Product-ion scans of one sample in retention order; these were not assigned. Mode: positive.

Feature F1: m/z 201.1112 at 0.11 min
(111.0853) 261
(129.0387) 999
(147.0929) 56
(169.0150) 122
(183.0772) 916

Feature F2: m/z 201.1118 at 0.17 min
(101.1247) 42
(111.0790) 277
(129.0551) 942
(147.0660) 68
(168.9876) 144
(173.0520) 49
(183.0958) 999

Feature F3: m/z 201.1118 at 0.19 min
(101.1096) 48
(111.1110) 306
(129.0655) 953
(147.0496) 68
(169.0173) 150
(173.0220) 45
(183.0992) 999

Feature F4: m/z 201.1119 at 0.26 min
(101.1271) 45
(111.0671) 289
(129.0630) 996
(147.0555) 68
(169.0103) 153
(183.0803) 999

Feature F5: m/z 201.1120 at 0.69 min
(111.1262) 291
(129.1024) 966
(147.0707) 63
(169.0476) 138
(173.0901) 43
(183.1276) 999

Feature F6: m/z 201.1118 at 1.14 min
(111.1241) 285
(129.1039) 929
(147.1234) 66
(169.0556) 146
(183.1385) 999

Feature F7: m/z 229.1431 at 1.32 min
(111.0708) 64
(129.1016) 355
(147.0812) 411
(193.0966) 114
(211.1256) 999

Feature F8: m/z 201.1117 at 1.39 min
(101.1103) 42
(111.0740) 296
(129.0720) 999
(147.0731) 68
(168.9906) 124
(183.1260) 966

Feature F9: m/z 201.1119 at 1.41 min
(101.0815) 43
(111.0782) 295
(129.0543) 999
(147.0278) 69
(168.9942) 133
(183.0981) 991

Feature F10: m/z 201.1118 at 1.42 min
(101.1316) 43
(111.1051) 333
(129.0908) 999
(147.0990) 82
(169.0388) 126
(183.1290) 992

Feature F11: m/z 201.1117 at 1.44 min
(111.1036) 292
(129.1254) 999
(147.0319) 71
(169.0234) 124
(183.1203) 998

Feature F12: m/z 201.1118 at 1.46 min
(111.0783) 280
(129.0808) 999
(147.0705) 75
(169.0186) 107
(183.1042) 994

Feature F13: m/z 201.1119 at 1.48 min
(101.0435) 41
(111.0842) 278
(129.0722) 960
(147.0388) 76
(155.0296) 63
(168.9783) 127
(183.0667) 999

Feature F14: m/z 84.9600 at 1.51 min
(55.0385) 90
(57.1347) 999
(67.1337) 552

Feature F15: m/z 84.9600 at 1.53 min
(54.9919) 57
(57.0963) 999
(59.1143) 98
(66.9695) 537
(73.1647) 63

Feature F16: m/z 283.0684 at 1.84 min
(153.0020) 422
(214.7932) 118
(217.1192) 169
(219.1265) 157
(223.1342) 60
(225.0258) 58
(239.0891) 999
(240.0365) 91
(245.0262) 57
(246.9433) 61

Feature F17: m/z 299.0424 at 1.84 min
(104.1175) 313
(113.0150) 448
(114.9628) 118
(180.8823) 530
(230.8523) 999
(239.0818) 908
(240.9206) 678
(252.8772) 153
(261.0082) 494
(262.9179) 738

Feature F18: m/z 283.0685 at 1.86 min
(152.9559) 343
(157.1757) 55
(214.9264) 74
(217.1255) 167
(219.1382) 145
(223.0753) 64
(225.0100) 82
(239.0827) 999
(240.1345) 91
(244.9627) 86

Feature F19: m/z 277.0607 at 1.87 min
(157.1358) 190
(169.1741) 86
(208.9536) 332
(216.2059) 323
(217.0340) 167
(219.0015) 686
(232.2346) 140
(233.1306) 226
(238.9335) 135
(259.0035) 999

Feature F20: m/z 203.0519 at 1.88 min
(82.9906) 43
(116.0726) 50
(143.1106) 999
(145.9963) 100
(172.8896) 74

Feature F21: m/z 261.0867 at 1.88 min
(100.0819) 46
(131.1214) 301
(153.1006) 117
(155.1772) 53
(157.1339) 999
(158.1790) 66
(174.0159) 289
(177.1432) 63
(181.1226) 52
(243.1220) 139

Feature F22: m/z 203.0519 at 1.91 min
(88.1213) 117
(90.0255) 70
(113.1520) 135
(115.1497) 144
(143.0412) 999
(157.1982) 69
(158.0953) 447
(160.2086) 49
(185.0998) 497
(186.1477) 113

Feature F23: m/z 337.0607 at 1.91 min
(175.0545) 214
(203.0596) 999
(204.0081) 677
(217.0494) 650
(221.0863) 111
(233.0939) 188
(247.0980) 921
(279.0981) 619
(291.0859) 129
(293.1410) 99

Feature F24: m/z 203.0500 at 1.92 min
(88.1087) 302
(111.1162) 59
(115.1335) 94
(116.1007) 436
(143.0685) 541
(158.0809) 999
(172.0987) 259
(175.1080) 89
(185.0098) 264

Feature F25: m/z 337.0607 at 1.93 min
(175.0945) 243
(203.0927) 999
(204.0410) 757
(217.0962) 623
(221.0997) 125
(233.1052) 212
(247.1410) 934
(279.1544) 653
(291.0921) 149
(293.1384) 110

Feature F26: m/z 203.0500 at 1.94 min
(82.9926) 90
(113.0597) 43
(115.0823) 221
(116.1578) 587
(143.0294) 348
(158.1031) 726
(172.1289) 999
(185.0007) 119

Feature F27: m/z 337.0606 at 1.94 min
(175.0663) 240
(203.0925) 999
(204.0298) 689
(217.0863) 658
(221.1064) 104
(233.1068) 180
(247.0953) 869
(279.1332) 637
(291.0973) 140
(293.1268) 115

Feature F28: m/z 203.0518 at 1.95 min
(115.0943) 243
(116.1276) 539
(133.1791) 323
(143.0689) 146
(158.1223) 853
(172.1129) 999
(185.1219) 147

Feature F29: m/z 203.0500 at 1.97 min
(88.0798) 391
(115.0968) 253
(116.0825) 627
(132.0861) 59
(133.1069) 373
(143.1100) 90
(158.1301) 856
(172.1203) 999
(185.1388) 99

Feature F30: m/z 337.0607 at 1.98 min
(175.0710) 249
(203.0865) 999
(203.9933) 755
(217.0931) 659
(221.0712) 139
(233.0723) 196
(247.1055) 946
(279.1295) 637
(291.0883) 139
(293.1387) 119

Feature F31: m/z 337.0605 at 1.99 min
(175.0775) 218
(203.1086) 999
(204.0602) 704
(217.0953) 631
(221.1299) 112
(233.0772) 189
(247.1451) 867
(279.1614) 603
(291.1377) 144
(293.1440) 111

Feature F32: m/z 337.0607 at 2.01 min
(175.0807) 238
(203.0799) 999
(204.0240) 740
(217.0738) 657
(221.0840) 112
(233.1088) 228
(247.1194) 933
(279.1172) 705
(291.1274) 158
(293.1193) 121

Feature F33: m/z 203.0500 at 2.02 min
(100.1046) 897
(115.1232) 160
(116.0136) 628
(126.1325) 376
(133.0952) 319
(143.0868) 361
(172.1024) 857
(185.0848) 999
(186.1801) 200

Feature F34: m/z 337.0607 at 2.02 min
(175.0918) 243
(203.0951) 999
(204.0296) 758
(217.0719) 617
(221.0924) 131
(233.1224) 206
(247.1122) 973
(279.1472) 685
(291.1651) 143
(293.1660) 131

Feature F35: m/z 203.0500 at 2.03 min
(83.0402) 74
(100.0717) 888
(125.1585) 421
(126.1616) 324
(133.1543) 246
(143.0235) 422
(158.1814) 329
(172.1477) 658
(185.1168) 999
(186.2137) 203

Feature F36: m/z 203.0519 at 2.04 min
(112.9719) 136
(116.1555) 442
(125.1235) 362
(143.0199) 519
(158.1311) 451
(158.9356) 104
(167.2179) 81
(172.2172) 951
(185.0833) 999
(186.1651) 211

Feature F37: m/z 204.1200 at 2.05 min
(60.0928) 135
(85.0881) 999
(144.1080) 64
(145.0653) 888

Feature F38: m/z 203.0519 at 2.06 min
(83.0933) 83
(113.0232) 99
(116.0522) 338
(125.0931) 319
(133.1481) 142
(143.0371) 942
(158.1499) 791
(175.1437) 69
(185.1750) 999
(186.1837) 129

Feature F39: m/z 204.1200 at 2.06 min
(60.0856) 159
(85.0539) 999
(144.1113) 63
(145.0332) 907

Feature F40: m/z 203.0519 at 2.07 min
(83.0668) 268
(100.0917) 452
(126.1231) 214
(133.1396) 143
(143.0815) 999
(158.1437) 730
(172.1461) 755
(175.0357) 92
(185.0997) 938
(186.1395) 224

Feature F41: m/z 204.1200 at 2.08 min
(60.0719) 122
(85.0421) 999
(144.1522) 74
(145.0428) 883

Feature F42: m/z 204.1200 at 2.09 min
(60.0906) 136
(85.0640) 999
(144.2568) 71
(145.0580) 894

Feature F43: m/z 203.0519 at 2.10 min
(116.0638) 309
(125.1235) 213
(126.1666) 260
(133.1409) 434
(143.0540) 587
(158.1919) 597
(159.0462) 195
(172.1338) 541
(185.0588) 999
(186.1689) 257

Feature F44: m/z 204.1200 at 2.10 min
(60.1583) 137
(85.0338) 999
(144.1681) 70
(145.0714) 914

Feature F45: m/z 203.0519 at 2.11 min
(87.0704) 87
(115.1237) 193
(116.0975) 450
(126.0691) 360
(131.9815) 88
(143.1337) 999
(158.1584) 487
(172.1255) 972
(175.1206) 85
(185.0656) 922

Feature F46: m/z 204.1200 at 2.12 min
(60.0727) 127
(85.0443) 999
(144.1197) 66
(145.0226) 823

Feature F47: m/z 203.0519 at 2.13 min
(113.1015) 66
(114.0570) 48
(126.1601) 509
(133.1754) 393
(143.1230) 900
(158.1559) 704
(167.1804) 88
(175.1063) 75
(185.1258) 999
(186.2144) 211

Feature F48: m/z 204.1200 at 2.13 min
(60.1262) 124
(85.0802) 999
(144.2705) 73
(145.0529) 842

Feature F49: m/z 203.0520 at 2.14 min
(100.1265) 722
(115.1397) 118
(133.1736) 302
(143.0924) 875
(160.1232) 45
(167.2086) 71
(172.1299) 999
(173.2163) 61
(175.1708) 280
(185.2122) 831

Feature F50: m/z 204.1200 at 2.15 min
(60.1196) 128
(85.0716) 999
(144.1559) 66
(145.0581) 882

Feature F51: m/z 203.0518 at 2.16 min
(83.0203) 41
(100.0898) 911
(113.1530) 55
(116.1501) 468
(143.0346) 966
(158.1077) 665
(160.1195) 51
(183.1103) 53
(185.0829) 999
(186.1082) 124

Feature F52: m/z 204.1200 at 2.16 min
(60.0855) 134
(85.0658) 999
(144.1070) 66
(145.0440) 862

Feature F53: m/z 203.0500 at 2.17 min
(113.1485) 101
(126.1324) 279
(133.1716) 479
(143.0911) 925
(157.1603) 97
(159.0839) 157
(160.1725) 106
(172.0401) 959
(185.2044) 999
(186.1765) 176

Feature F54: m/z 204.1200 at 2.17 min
(85.0885) 999
(144.1283) 74
(145.0401) 896

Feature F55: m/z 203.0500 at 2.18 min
(100.1148) 555
(116.1513) 243
(133.1214) 99
(143.0923) 219
(158.1608) 157
(160.0865) 90
(172.0546) 477
(175.1388) 95
(185.0464) 999
(186.1049) 173

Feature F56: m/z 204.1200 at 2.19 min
(60.1030) 134
(85.0833) 999
(144.1996) 77
(145.0923) 913

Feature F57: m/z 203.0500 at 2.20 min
(100.0653) 999
(116.0831) 124
(133.1789) 125
(143.1185) 397
(147.0806) 66
(158.1199) 248
(172.1010) 248
(175.1429) 144
(185.0635) 867
(186.1841) 104

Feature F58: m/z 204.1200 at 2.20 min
(60.0828) 143
(85.0431) 999
(144.1362) 58
(145.0388) 899

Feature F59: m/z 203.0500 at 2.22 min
(115.1261) 92
(116.1306) 311
(126.1511) 295
(143.0735) 356
(158.1907) 206
(160.0682) 129
(172.1487) 233
(175.0586) 164
(185.2329) 999
(186.1491) 142

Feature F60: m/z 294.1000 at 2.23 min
(132.0730) 183
(133.0601) 96
(160.0479) 999
(161.0416) 725
(247.1277) 66
(248.1100) 105

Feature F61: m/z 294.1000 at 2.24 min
(132.1151) 177
(133.0988) 90
(160.1186) 999
(161.0845) 690
(247.1393) 72
(248.1674) 109

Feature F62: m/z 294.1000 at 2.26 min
(132.1035) 184
(133.0992) 99
(160.0989) 999
(161.0654) 747
(247.1447) 59
(248.1515) 115

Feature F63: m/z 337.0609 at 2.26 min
(175.0736) 221
(203.0984) 999
(204.0167) 715
(217.0808) 632
(221.0732) 118
(233.0986) 202
(247.1094) 887
(279.1048) 616
(291.1101) 123
(293.1595) 120

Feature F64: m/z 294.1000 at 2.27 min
(132.1121) 170
(133.1148) 89
(160.1309) 999
(161.0883) 754
(247.1931) 54
(248.1755) 109

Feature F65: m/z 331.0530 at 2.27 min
(225.1131) 127
(269.1223) 321
(271.2191) 44
(287.1143) 999

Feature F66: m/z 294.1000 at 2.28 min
(132.1028) 174
(133.1124) 105
(160.0916) 999
(161.0862) 699
(247.1656) 70
(248.1586) 108

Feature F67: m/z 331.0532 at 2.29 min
(225.0657) 114
(269.1139) 343
(287.1539) 999

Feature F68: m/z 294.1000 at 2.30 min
(132.0885) 176
(133.0899) 81
(160.0328) 999
(161.0547) 677
(247.1354) 69
(248.0909) 108

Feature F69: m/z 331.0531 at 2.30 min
(225.0670) 106
(269.1244) 259
(287.1419) 999

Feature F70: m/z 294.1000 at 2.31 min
(132.0907) 151
(133.0899) 74
(160.1004) 999
(161.0719) 530
(247.1794) 71
(248.1636) 79

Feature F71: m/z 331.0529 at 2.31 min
(225.0771) 118
(269.1252) 310
(287.1363) 999

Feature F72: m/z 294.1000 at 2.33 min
(132.0795) 185
(133.0915) 86
(160.0411) 999
(161.0468) 700
(247.1436) 63
(248.1386) 115

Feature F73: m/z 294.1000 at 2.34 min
(132.0707) 172
(133.0843) 65
(160.0541) 999
(161.0382) 559
(247.1473) 81
(248.1310) 78

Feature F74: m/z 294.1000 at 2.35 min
(132.0718) 176
(133.1031) 73
(160.0726) 999
(161.0391) 621
(247.1151) 63
(248.1061) 99

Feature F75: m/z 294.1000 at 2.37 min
(132.0941) 170
(133.1233) 77
(160.0946) 999
(161.0979) 598
(247.1575) 76
(248.1731) 99

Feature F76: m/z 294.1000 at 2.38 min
(132.0961) 176
(133.1029) 94
(160.0891) 999
(161.0575) 732
(247.1505) 69
(248.1636) 116

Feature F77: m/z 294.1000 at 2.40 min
(132.1134) 180
(133.0996) 95
(160.0731) 999
(161.0608) 774
(247.1511) 70
(248.1664) 122

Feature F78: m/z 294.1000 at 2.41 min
(132.0903) 171
(133.0943) 82
(160.1190) 999
(161.0624) 616
(247.1393) 67
(248.1215) 89

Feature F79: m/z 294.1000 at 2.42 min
(132.0634) 182
(133.0910) 113
(160.0295) 999
(161.0279) 812
(247.0894) 63
(248.1093) 131

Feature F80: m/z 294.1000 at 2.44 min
(132.0884) 202
(133.1113) 108
(160.0530) 999
(161.0488) 774
(247.1213) 67
(248.1332) 123

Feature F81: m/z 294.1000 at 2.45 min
(132.1168) 168
(133.1138) 76
(160.0869) 999
(161.0907) 572
(247.1713) 69
(248.1803) 89

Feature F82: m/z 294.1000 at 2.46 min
(132.1115) 174
(133.1166) 71
(160.0858) 999
(161.0799) 587
(247.1311) 73
(248.1633) 93

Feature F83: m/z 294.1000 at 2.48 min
(132.1105) 176
(133.1111) 91
(160.1253) 999
(161.0585) 744
(247.1431) 68
(248.1294) 112

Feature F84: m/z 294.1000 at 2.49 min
(132.0600) 180
(133.0642) 85
(160.0549) 999
(161.0400) 708
(247.1202) 66
(248.0951) 94

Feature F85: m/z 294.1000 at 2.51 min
(132.1212) 174
(133.1168) 105
(160.0796) 999
(161.0915) 773
(247.1550) 74
(248.1644) 113

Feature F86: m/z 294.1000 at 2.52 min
(132.1032) 163
(133.0805) 66
(160.1003) 999
(161.0558) 572
(247.1570) 76
(248.1063) 86

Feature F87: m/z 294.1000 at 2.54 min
(132.1067) 182
(133.1047) 96
(160.0900) 999
(161.0604) 645
(247.1251) 62
(248.1683) 94

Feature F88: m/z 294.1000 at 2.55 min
(132.1122) 185
(133.1061) 84
(160.0547) 999
(161.0430) 677
(247.1155) 62
(248.1235) 107

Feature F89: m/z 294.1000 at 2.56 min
(132.0714) 165
(133.0857) 95
(160.0353) 999
(161.0287) 736
(247.1159) 62
(248.1293) 106

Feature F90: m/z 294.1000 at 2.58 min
(132.1282) 180
(133.1171) 105
(160.1134) 999
(161.0575) 755
(247.1437) 62
(248.1676) 132

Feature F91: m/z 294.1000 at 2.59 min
(132.0700) 169
(133.0814) 80
(160.0568) 999
(161.0574) 614
(247.0978) 60
(248.1525) 87

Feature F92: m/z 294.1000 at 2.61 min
(132.1178) 187
(133.1405) 87
(160.0775) 999
(161.0483) 642
(247.1531) 65
(248.1509) 99

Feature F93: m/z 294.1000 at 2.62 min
(132.0981) 176
(133.0895) 118
(160.0793) 999
(161.0601) 837
(247.1377) 59
(248.1423) 127

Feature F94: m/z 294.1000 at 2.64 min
(132.1014) 164
(133.1042) 109
(160.0915) 999
(161.0642) 833
(247.1292) 61
(248.1088) 135

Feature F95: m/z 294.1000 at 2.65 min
(132.0984) 167
(133.1006) 67
(160.0891) 999
(161.0769) 532
(247.1415) 68
(248.1446) 82

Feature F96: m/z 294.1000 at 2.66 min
(132.0887) 170
(133.1012) 89
(160.0578) 999
(161.0417) 651
(247.0961) 78
(248.0939) 96

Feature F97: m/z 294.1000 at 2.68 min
(132.1094) 182
(133.1053) 94
(160.0683) 999
(161.0603) 732
(247.1442) 65
(248.1545) 124

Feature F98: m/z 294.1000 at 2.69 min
(132.0754) 185
(133.0976) 83
(160.0880) 999
(161.0508) 682
(247.1212) 76
(248.0918) 115

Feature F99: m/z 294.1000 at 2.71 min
(132.0520) 179
(133.0628) 93
(160.0420) 999
(161.0316) 721
(247.1438) 66
(248.0849) 103

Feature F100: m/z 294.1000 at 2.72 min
(132.1046) 179
(133.1042) 95
(160.0759) 999
(161.0579) 769
(247.1384) 62
(248.1281) 117

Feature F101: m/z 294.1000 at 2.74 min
(132.1241) 186
(133.1157) 94
(160.0811) 999
(161.0714) 700
(247.1746) 60
(248.1232) 113

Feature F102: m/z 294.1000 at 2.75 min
(132.0965) 176
(133.0838) 70
(160.0928) 999
(161.0566) 579
(247.1000) 65
(248.1272) 76

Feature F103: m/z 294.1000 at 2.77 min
(132.0999) 180
(133.0947) 73
(160.0666) 999
(161.0665) 566
(247.1806) 67
(248.1334) 89

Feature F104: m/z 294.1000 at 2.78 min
(132.1190) 191
(133.1004) 94
(160.0846) 999
(161.0827) 761
(247.1370) 68
(248.1339) 124

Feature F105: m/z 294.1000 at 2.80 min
(132.1134) 167
(133.1146) 91
(160.1258) 999
(161.1010) 759
(247.1931) 61
(248.1866) 121

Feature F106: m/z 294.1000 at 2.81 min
(132.0643) 178
(133.0752) 73
(160.0839) 999
(161.0650) 516
(247.1262) 67
(248.1290) 83

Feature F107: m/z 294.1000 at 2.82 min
(132.0898) 159
(133.0958) 100
(160.0633) 999
(161.0428) 746
(247.1520) 65
(248.1322) 116

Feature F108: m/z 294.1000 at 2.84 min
(132.0790) 189
(133.1002) 89
(160.0785) 999
(161.0572) 681
(247.1467) 70
(248.1268) 104

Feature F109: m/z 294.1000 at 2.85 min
(132.0692) 184
(133.0800) 75
(160.0542) 999
(161.0322) 595
(247.1174) 84
(248.1204) 94

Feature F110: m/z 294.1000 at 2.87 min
(132.1088) 193
(133.1180) 101
(160.0819) 999
(161.0744) 701
(247.1466) 70
(248.1290) 111

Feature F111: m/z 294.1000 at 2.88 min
(132.1018) 176
(133.0997) 68
(160.0639) 999
(161.0840) 567
(247.1252) 74
(248.1609) 93

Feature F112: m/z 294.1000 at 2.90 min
(132.0840) 177
(133.1032) 88
(160.0703) 999
(161.0742) 659
(247.1470) 73
(248.1319) 112

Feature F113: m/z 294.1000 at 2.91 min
(132.1046) 172
(133.1029) 68
(160.1199) 999
(161.0861) 572
(247.1499) 78
(248.1899) 93

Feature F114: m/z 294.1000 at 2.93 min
(132.0765) 178
(133.0973) 82
(160.0923) 999
(161.0604) 678
(247.1062) 70
(248.1506) 108

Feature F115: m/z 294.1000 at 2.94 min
(132.1104) 179
(133.1002) 58
(160.0559) 999
(161.0641) 471
(247.1619) 77
(248.1553) 75

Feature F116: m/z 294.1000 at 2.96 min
(132.1310) 171
(133.1197) 54
(160.1245) 999
(161.0867) 450
(247.1255) 82
(248.1688) 69

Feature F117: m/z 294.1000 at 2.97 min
(132.0904) 182
(133.0923) 86
(160.0785) 999
(161.0800) 643
(247.1526) 70
(248.1784) 100

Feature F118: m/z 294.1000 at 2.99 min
(132.1030) 176
(133.1049) 95
(160.0983) 999
(161.0534) 699
(247.1588) 67
(248.1484) 115

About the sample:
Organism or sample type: Homo sapiens
Instrument: LTQ Orbitrap Velos (Thermo Scientific)
Material: maternal plasma
Project: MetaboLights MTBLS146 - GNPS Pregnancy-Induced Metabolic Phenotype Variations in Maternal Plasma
